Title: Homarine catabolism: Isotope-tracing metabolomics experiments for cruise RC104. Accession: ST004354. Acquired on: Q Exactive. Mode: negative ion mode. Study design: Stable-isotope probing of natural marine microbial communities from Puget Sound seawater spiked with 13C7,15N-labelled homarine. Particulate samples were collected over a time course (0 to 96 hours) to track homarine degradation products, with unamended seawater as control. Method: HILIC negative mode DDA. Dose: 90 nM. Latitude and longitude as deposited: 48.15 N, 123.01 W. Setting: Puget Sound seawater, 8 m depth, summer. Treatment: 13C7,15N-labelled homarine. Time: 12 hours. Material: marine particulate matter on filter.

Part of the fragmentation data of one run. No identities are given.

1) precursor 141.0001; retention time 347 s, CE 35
mass/charge    rel. int.
56.9574        115
63.9612        673
72.0975        131
74.9924        1000
114.0081       170
141.0006       641

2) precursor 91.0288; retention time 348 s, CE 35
mass/charge    rel. int.
50.0024        249
59.0125        41
59.9661        23
64.0180        41
65.0133        21
74.9895        203
75.9610        34
91.0289        1000

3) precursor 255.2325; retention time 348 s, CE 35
mass/charge    rel. int.
255.2327       1000

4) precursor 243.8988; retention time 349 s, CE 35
mass/charge    rel. int.
61.9871        1000
78.9305        11
78.9675        11
80.9986        10
119.9227       14
151.9124       27
197.9057       271
243.8991       304

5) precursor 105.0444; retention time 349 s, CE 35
mass/charge    rel. int.
59.9954        31
64.0180        280
65.0133        89
72.0361        28
72.9620        29
77.8977        29
87.9240        57
103.1040       34
105.0446       1000

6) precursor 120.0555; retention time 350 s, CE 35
mass/charge    rel. int.
61.9871        114
65.0132        19
65.9972        21
78.9807        16
78.9852        19
79.0289        35
79.0661        20
93.0443        20
120.0555       1000

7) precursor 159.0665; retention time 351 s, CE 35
mass/charge    rel. int.
61.9871        378
65.0133        213
74.9927        53
78.9176        1000
91.0290        67
93.0527        118
97.0645        53
99.0567        43
106.0398       189
113.0958       59
113.9254       54
115.0753       131
118.0400       122
118.9409       136
119.0479       84
132.0556       259
133.0505       70
159.0663       398

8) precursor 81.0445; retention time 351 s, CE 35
mass/charge    rel. int.
64.0180        58
65.0133        181
81.0446        1000

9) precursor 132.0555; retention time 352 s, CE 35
mass/charge    rel. int.
64.0180        86
65.0133        143
67.0289        733
77.0132        93
81.0445        213
91.0289        999
93.0000        77
105.0445       307
132.0556       1000

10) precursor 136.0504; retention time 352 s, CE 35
mass/charge    rel. int.
61.9872        367
63.9612        432
65.9972        531
91.0897        418
93.0331        406
96.0316        516
118.0398       954
119.8335       358
131.8924       360
136.0504       1000

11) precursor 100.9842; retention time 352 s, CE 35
mass/charge    rel. int.
56.9946        1000
60.9919        408
74.9926        257

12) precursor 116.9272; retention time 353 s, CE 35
mass/charge    rel. int.
71.0490        7
73.0283        15
90.0085        23
99.9246        194
116.9273       1000

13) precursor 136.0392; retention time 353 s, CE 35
mass/charge    rel. int.
52.9163        433
61.9871        559
63.9613        680
67.0290        656
80.0614        531
92.0493        488
96.0315        580
109.0394       544
118.0400       818
136.0397       1000

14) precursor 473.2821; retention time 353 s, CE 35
mass/charge    rel. int.
51.0707        8
61.9871        10
82.0236        7
103.9642       8
109.9758       7
121.0505       8
169.7917       8
194.2504       8
205.1591       83
230.0570       9
457.2510       55
473.2825       1000

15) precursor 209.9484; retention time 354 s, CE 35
mass/charge    rel. int.
61.9871        1000
64.9690        11
141.0005       34
156.0114       28
209.9484       488

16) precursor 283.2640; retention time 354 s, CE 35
mass/charge    rel. int.
283.2642       1000

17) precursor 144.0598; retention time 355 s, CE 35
mass/charge    rel. int.
65.0134        249
86.0630        243
99.9244        1000
114.0340       230
118.0400       601

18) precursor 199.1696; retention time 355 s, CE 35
mass/charge    rel. int.
61.9870        69
106.0397       39
119.9564       36
130.9404       23
157.9195       25
199.1697       1000

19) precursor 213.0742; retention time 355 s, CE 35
mass/charge    rel. int.
63.9612        101
64.9690        201
65.9684        15
66.9649        8
92.0494        29
93.0527        29
136.0427       26
137.0463       17
141.0005       33
142.0041       48
146.0965       10
147.0998       76
148.1122       14
149.1155       119
156.0116       15
157.0153       22
213.0780       1000

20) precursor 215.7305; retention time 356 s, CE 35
mass/charge    rel. int.
51.9321        92
65.9571        87
66.9650        203
67.9613        135
68.9642        126
93.0416        83
93.0524        103
94.0286        210
126.9039       456
144.0081       1000
146.0968       187
148.1126       121
172.0038       104
176.0323       476
199.8174       82

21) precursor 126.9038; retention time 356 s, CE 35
mass/charge    rel. int.
126.9039       1000

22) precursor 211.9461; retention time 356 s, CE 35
mass/charge    rel. int.
63.9612        466
64.9690        1000
91.9799        27
92.0493        290
93.0332        28
134.0270       39
136.0426       213
141.0005       442
146.0965       396
148.1122       591
156.0116       206

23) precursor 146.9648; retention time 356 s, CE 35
mass/charge    rel. int.
61.9871        1000

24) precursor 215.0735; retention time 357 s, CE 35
mass/charge    rel. int.
64.9690        8
65.9570        117
66.9648        215
92.0493        30
93.0527        36
138.0386       26
139.0419       16
142.9962       40
143.9997       48
144.0080       45
147.0935       10
147.0997       65
149.1154       126
153.0913       5
158.0070       14
159.0106       25
171.0190       10
172.0027       6
186.8964       5
215.0735       1000

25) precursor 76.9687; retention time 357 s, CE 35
mass/charge    rel. int.
59.9661        36
59.9841        28
76.9688        1000

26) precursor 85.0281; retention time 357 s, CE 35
mass/charge    rel. int.
68.9551        454
76.9249        59
85.0282        1000

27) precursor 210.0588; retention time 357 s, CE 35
mass/charge    rel. int.
61.9871        1000
141.0005       52
156.0115       44
210.0589       72

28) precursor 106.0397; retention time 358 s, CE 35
mass/charge    rel. int.
58.0286        7
59.9953        36
64.0180        104
65.0133        136
79.0289        12
106.0398       1000

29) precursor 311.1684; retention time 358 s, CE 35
mass/charge    rel. int.
55.9807        10
61.9871        13
70.0818        12
183.0115       197
184.0195       26
223.0357       24
290.2174       12
311.1687       1000

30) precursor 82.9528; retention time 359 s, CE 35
mass/charge    rel. int.
66.9580        48
82.9529        1000

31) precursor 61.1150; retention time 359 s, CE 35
mass/charge    rel. int.
60.9918        1000

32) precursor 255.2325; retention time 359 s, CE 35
mass/charge    rel. int.
255.2327       1000

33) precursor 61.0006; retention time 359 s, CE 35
mass/charge    rel. int.
60.9919        1000

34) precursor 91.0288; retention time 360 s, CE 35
mass/charge    rel. int.
50.0024        224
54.0143        15
59.0126        169
59.9660        42
63.9269        15
64.0181        45
65.0132        23
72.9918        23
74.9895        297
75.9610        45
89.0231        19
91.0289        1000

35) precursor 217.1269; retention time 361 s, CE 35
mass/charge    rel. int.
62.0382        820
63.9619        1000
105.9944       906
121.1170       942
158.1862       937
191.1327       901

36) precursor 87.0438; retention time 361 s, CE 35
mass/charge    rel. int.
53.4908        46
65.8430        45
69.2475        46
71.3562        40
72.3759        49
75.5905        39
75.8339        35
82.7952        37
87.0439        1000

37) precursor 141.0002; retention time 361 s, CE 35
mass/charge    rel. int.
63.9612        544
74.9926        1000
93.0334        118
102.9839       72
141.0006       494

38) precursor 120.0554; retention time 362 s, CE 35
mass/charge    rel. int.
61.9872        108
73.9175        23
78.9666        28
79.0291        44
120.0556       1000

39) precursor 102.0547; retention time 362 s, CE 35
mass/charge    rel. int.
61.9872        665
73.0282        706
79.0525        68
102.0549       1000

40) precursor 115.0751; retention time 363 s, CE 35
mass/charge    rel. int.
59.0126        120
69.0096        49
71.0127        121
71.0490        113
73.0395        106
97.9301        149
113.0582       45
115.0753       1000

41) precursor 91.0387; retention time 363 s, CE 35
mass/charge    rel. int.
50.0024        659
50.0520        46
54.9067        47
59.0126        589
59.9660        114
64.0180        144
65.0132        119
71.0126        69
72.9919        58
74.9895        1000
75.9609        195
89.0232        55

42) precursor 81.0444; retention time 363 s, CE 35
mass/charge    rel. int.
64.0181        60
65.0133        200
81.0446        1000

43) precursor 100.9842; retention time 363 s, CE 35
mass/charge    rel. int.
56.9946        1000
58.0286        487
60.9919        748
67.0965        272
74.9927        458

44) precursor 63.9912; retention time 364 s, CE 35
mass/charge    rel. int.
63.9612        11
63.9913        1000
64.0179        5

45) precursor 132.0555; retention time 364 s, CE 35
mass/charge    rel. int.
50.9350        55
59.0279        48
64.0181        93
64.9084        48
65.0133        188
67.0289        625
70.9221        57
77.0132        98
81.0445        253
82.8815        56
91.0289        940
92.9999        79
105.0445       378
132.0556       1000

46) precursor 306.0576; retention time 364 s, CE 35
mass/charge    rel. int.
61.9871        1000
73.0927        60
96.8987        55
184.0523       120
215.0982       64
220.9354       104
281.1311       56

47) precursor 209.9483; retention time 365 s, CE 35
mass/charge    rel. int.
61.9871        1000
63.9612        25
64.9690        28
92.0494        18
141.0005       131
156.0115       117
164.9633       11
209.9485       534

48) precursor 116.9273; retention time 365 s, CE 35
mass/charge    rel. int.
71.0490        8
73.0283        10
90.0084        30
99.9246        195
116.9274       1000

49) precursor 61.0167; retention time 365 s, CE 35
mass/charge    rel. int.
60.9919        1000

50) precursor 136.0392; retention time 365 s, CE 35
mass/charge    rel. int.
61.9871        610
65.9974        879
83.1158        569
92.0492        786
96.0317        838
136.0390       1000

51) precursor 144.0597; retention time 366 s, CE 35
mass/charge    rel. int.
65.9974        148
73.0024        124
86.8732        123
97.0274        106
99.0664        184
99.9246        1000
100.0845       118
118.0398       238
126.9721       139
134.1087       109
139.8802       101
142.0404       176

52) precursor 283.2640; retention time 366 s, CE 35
mass/charge    rel. int.
283.2640       1000

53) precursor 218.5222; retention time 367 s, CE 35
mass/charge    rel. int.
74.9016        384
83.0490        1000
88.0392        517
125.0197       407
145.0496       961
189.7794       444

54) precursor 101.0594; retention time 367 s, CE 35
mass/charge    rel. int.
56.9945        228
60.9918        87
61.9871        92
74.9926        101
84.9497        61
101.0595       1000

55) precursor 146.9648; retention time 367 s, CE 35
mass/charge    rel. int.
61.9871        1000
119.0239       15
146.9650       12

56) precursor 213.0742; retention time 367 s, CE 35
mass/charge    rel. int.
63.9612        93
64.9690        202
65.9684        14
66.9649        7
92.0493        26
93.0527        31
136.0427       24
137.0461       17
141.0005       34
142.0041       48
146.0966       11
147.0998       83
148.1123       14
149.1154       117
156.0114       17
157.0152       23
213.0779       1000

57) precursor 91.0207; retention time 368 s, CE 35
mass/charge    rel. int.
50.0024        692
59.0126        514
59.9661        148
62.9701        49
63.9674        58
64.0180        150
65.0133        76
67.0897        46
71.9267        55
74.9895        1000
75.9611        152
76.9969        53
91.0208        607

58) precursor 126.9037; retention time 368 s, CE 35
mass/charge    rel. int.
53.0633        7
85.0396        8
126.9039       1000

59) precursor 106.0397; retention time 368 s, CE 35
mass/charge    rel. int.
59.9953        20
64.0180        101
65.0133        146
79.0290        8
106.0398       1000

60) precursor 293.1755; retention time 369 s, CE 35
mass/charge    rel. int.
61.9872        83
71.0126        78
79.9562        38
96.9588        39
115.8663       16
146.9651       51
165.8799       17
192.1153       42
193.1597       27
201.8089       17
205.1236       19
207.1376       17
217.7660       16
218.0943       22
220.1463       413
221.1542       1000
236.1051       814
293.1775       279

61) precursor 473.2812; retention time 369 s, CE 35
mass/charge    rel. int.
61.9871        9
84.9993        7
106.8923       7
126.9154       8
203.2175       9
205.1591       70
218.2262       40
292.2295       8
294.1829       9
457.2505       34
473.2825       1000

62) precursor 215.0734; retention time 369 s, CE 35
mass/charge    rel. int.
64.9689        8
65.9570        107
66.9648        207
92.0492        22
93.0527        45
93.9756        8
94.0366        6
96.9587        6
138.0384       32
139.0419       17
142.9964       42
143.9997       49
144.0081       49
147.0998       83
149.1154       133
153.0915       7
158.0073       12
159.0107       25
171.0189       12
171.1016       6
172.0023       6
215.0735       1000

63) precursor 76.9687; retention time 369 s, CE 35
mass/charge    rel. int.
59.9661        32
59.9840        36
76.9688        1000
